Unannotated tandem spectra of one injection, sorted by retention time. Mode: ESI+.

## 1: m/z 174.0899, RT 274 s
mz,intensity
65.026,214
91.029,309
92.037,584
93.045,75
94.052,64
105.026,47
111.055,71
132.055,239
133.063,785
134.071,205
147.078,58
174.090,999

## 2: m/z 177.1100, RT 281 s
mz,intensity
54.034,191
68.050,69
82.052,237
83.060,32
88.022,32
93.045,42
94.052,159
95.060,508
96.068,36
108.068,34
122.071,41
134.071,262
135.079,444
136.051,43
136.086,201
150.102,42
153.090,45
175.098,119
177.113,999

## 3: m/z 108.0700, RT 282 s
mz,intensity
66.034,217
67.029,54
67.042,163
68.050,89
80.050,81
81.057,98
82.053,12
82.065,7
93.045,93
108.068,999

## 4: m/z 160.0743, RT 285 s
mz,intensity
68.050,232
79.029,615
80.037,479
81.045,63
93.045,356
107.060,65
120.056,999
121.064,659
133.063,90
134.071,59
138.066,105

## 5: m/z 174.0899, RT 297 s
mz,intensity
52.019,41
52.073,29
65.026,428
83.060,52
91.029,249
92.037,889
93.045,88
94.052,59
102.009,30
105.045,41
106.052,63
106.065,39
107.060,53
111.055,175
132.055,306
133.063,976
134.072,298
147.080,46
174.090,999

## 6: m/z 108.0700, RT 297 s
mz,intensity
66.034,236
67.029,62
67.042,185
68.050,91
80.050,68
81.057,101
82.053,17
93.045,91
108.068,999

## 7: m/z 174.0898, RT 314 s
mz,intensity
65.026,253
83.061,64
91.029,179
92.037,999
93.045,179
106.052,73
107.047,45
111.055,95
118.160,39
121.063,52
132.056,259
133.063,832
134.071,418
139.829,39
148.087,40
174.090,933

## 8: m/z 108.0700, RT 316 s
mz,intensity
66.034,236
67.029,42
67.038,26
67.042,174
68.050,111
80.050,70
81.057,106
82.053,10
82.065,8
93.045,107
108.068,999

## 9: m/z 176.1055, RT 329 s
mz,intensity
54.034,33
68.050,41
82.053,352
86.024,77
93.045,83
94.052,239
95.060,301
108.068,83
120.056,45
134.071,450
135.079,999
136.087,42
161.082,117
176.106,619

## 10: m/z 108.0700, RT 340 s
mz,intensity
66.034,211
67.029,51
67.042,169
68.050,108
69.045,6
80.050,70
81.057,93
82.053,17
82.065,7
93.045,86
108.068,999

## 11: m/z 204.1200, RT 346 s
mz,intensity
113.964,527
121.076,104
121.966,98
122.071,999
131.974,309
145.076,96
146.071,237
146.096,99
148.086,46
161.107,46
162.102,365
162.907,272
163.086,140
163.098,632
163.122,79
164.081,90
164.093,76
176.119,86
186.102,212
187.098,392
187.123,53
188.081,121

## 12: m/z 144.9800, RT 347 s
mz,intensity
59.061,49
62.929,189
103.956,115
121.966,999
144.982,39

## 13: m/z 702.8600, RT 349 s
mz,intensity
90.977,524
158.964,594
226.951,999
294.938,40
362.926,144

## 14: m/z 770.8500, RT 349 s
mz,intensity
90.977,427
158.964,523
226.951,999
294.937,44
362.926,190
430.912,65

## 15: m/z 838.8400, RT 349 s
mz,intensity
90.977,369
158.964,479
226.952,999
294.939,49
362.926,192
430.913,113

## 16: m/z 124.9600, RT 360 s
mz,intensity
57.935,166
81.014,106
83.060,813
84.045,336
84.056,478
84.946,570
84.960,191
90.020,100
97.076,76
102.948,136
102.956,999
107.060,632
116.972,376

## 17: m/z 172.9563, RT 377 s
mz,intensity
72.937,48
89.940,44
90.903,326
99.003,88
102.948,72
107.950,49
113.964,97
122.019,520
125.962,100
126.972,46
130.966,108
131.930,259
131.974,130
132.003,152
143.975,42
148.977,278
149.940,999
149.961,56
149.986,73
150.014,811
155.975,98
167.951,91

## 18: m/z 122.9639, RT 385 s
mz,intensity
56.965,318
70.013,164
79.018,999
88.023,447

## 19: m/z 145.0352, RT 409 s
mz,intensity
56.965,35
62.929,84
84.960,999
97.008,69
102.970,280
103.956,47
116.972,37
118.967,35
120.981,158
121.966,450
122.019,816
126.972,35

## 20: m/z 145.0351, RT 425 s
mz,intensity
56.965,46
84.960,999
97.008,54
102.970,285
120.981,151
121.966,95
122.019,647

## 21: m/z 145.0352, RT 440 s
mz,intensity
56.965,44
84.960,999
97.007,70
102.970,276
120.981,158
121.966,60
122.019,706

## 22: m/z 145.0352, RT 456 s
mz,intensity
56.965,40
84.960,999
97.008,54
102.970,283
120.981,138
121.966,58
122.019,710

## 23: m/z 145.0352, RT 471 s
mz,intensity
56.965,42
84.960,999
97.008,53
102.970,271
120.981,140
121.966,50
122.019,669

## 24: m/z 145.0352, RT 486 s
mz,intensity
56.965,49
84.960,999
97.008,62
102.970,277
120.981,160
121.966,46
122.019,707

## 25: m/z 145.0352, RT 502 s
mz,intensity
56.965,43
84.960,999
97.008,54
102.970,268
120.981,161
122.019,736

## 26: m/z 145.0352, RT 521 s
mz,intensity
56.965,50
84.960,999
97.007,56
102.970,272
120.981,157
121.966,38
122.019,698

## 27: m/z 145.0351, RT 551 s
mz,intensity
56.965,43
84.960,999
97.008,57
102.970,270
120.981,147
121.966,37
122.019,746

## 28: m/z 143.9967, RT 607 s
mz,intensity
56.965,163
62.929,35
70.013,140
79.018,999
84.960,502
88.023,766
97.028,48
102.970,120
120.981,69
121.966,244
122.019,243

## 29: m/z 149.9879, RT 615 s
mz,intensity
67.935,288
77.999,92
86.006,122
87.004,999
96.009,139
98.014,49
105.033,197
110.020,66
113.964,311
122.019,47
126.972,278
128.019,69
131.974,208
140.951,176
144.983,208
146.975,53

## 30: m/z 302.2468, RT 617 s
mz,intensity
84.960,54
95.009,22
181.067,30
204.174,341
232.206,30
238.874,43
240.232,103
242.247,39
256.885,228
302.247,999

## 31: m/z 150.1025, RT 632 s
mz,intensity
67.935,44
77.999,68
86.006,87
87.004,999
96.009,156
105.034,47
109.076,54
110.020,91
110.084,39
113.964,322
126.972,42
131.974,214
150.102,190

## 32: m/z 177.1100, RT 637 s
mz,intensity
88.022,304
95.061,51
109.076,51
119.049,174
134.071,58
135.092,56
135.927,72
136.087,193
137.095,50
146.961,43
149.010,37
149.023,67
153.937,486
153.959,38
154.098,60
171.948,95
177.114,999

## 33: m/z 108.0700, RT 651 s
mz,intensity
66.034,97
67.029,49
67.042,252
68.050,92
80.050,83
81.057,106
82.053,22
82.065,8
86.006,30
93.045,77
108.068,999

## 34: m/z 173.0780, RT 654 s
mz,intensity
65.026,124
90.903,77
91.029,131
92.037,389
111.056,54
132.056,121
133.064,436
149.940,289
173.079,999

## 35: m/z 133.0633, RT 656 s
mz,intensity
64.928,124
65.026,260
86.097,465
88.004,70
88.022,55
89.002,999
90.001,73
92.037,117
93.045,79
98.007,881
99.006,86
101.011,52
107.061,59
117.948,56
117.960,245
123.964,79
133.064,596

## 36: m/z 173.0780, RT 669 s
mz,intensity
71.043,71
93.034,74
111.055,67
132.056,66
133.063,111
173.078,999

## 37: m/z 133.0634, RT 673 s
mz,intensity
62.884,38
64.927,72
65.026,236
86.096,474
88.004,90
89.002,999
91.093,40
92.037,71
93.045,77
98.007,739
99.006,78
106.053,73
107.012,61
112.018,64
117.959,251
123.964,57
133.064,570

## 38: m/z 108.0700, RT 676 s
mz,intensity
66.034,128
67.030,51
67.042,248
68.050,93
80.050,62
81.058,106
82.052,9
82.065,11
86.006,12
93.045,93
108.068,999

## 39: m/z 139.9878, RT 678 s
mz,intensity
57.045,49
58.029,135
71.061,42
97.063,52
98.071,999
99.055,321
99.092,44
112.087,56
116.972,123
122.071,649

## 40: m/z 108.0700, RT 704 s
mz,intensity
66.034,194
67.029,46
67.042,220
68.050,96
80.050,73
81.057,108
82.053,14
82.065,7
93.045,98
108.068,999

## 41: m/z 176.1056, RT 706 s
mz,intensity
54.034,69
68.050,69
82.053,512
83.060,30
93.045,114
94.053,256
95.060,387
108.068,116
120.056,92
134.071,553
135.079,999
136.087,36
153.090,36
161.082,90
176.105,647

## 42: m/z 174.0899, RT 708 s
mz,intensity
50.060,30
58.961,34
65.026,332
91.029,245
92.037,644
93.045,63
94.053,68
102.933,45
106.053,45
111.055,72
111.063,39
132.056,265
133.063,870
134.071,300
135.080,50
174.090,999

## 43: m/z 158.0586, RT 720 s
mz,intensity
66.034,119
67.029,53
68.050,162
79.029,360
92.037,52
93.045,211
118.040,70
119.048,63
119.060,33
120.056,999
121.064,96
133.063,200
134.072,34
136.051,56
138.066,228

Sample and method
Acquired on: Q Exactive
Sample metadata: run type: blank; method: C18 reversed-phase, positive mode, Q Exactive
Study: SEED - - part 1 Jan 2018
Accession: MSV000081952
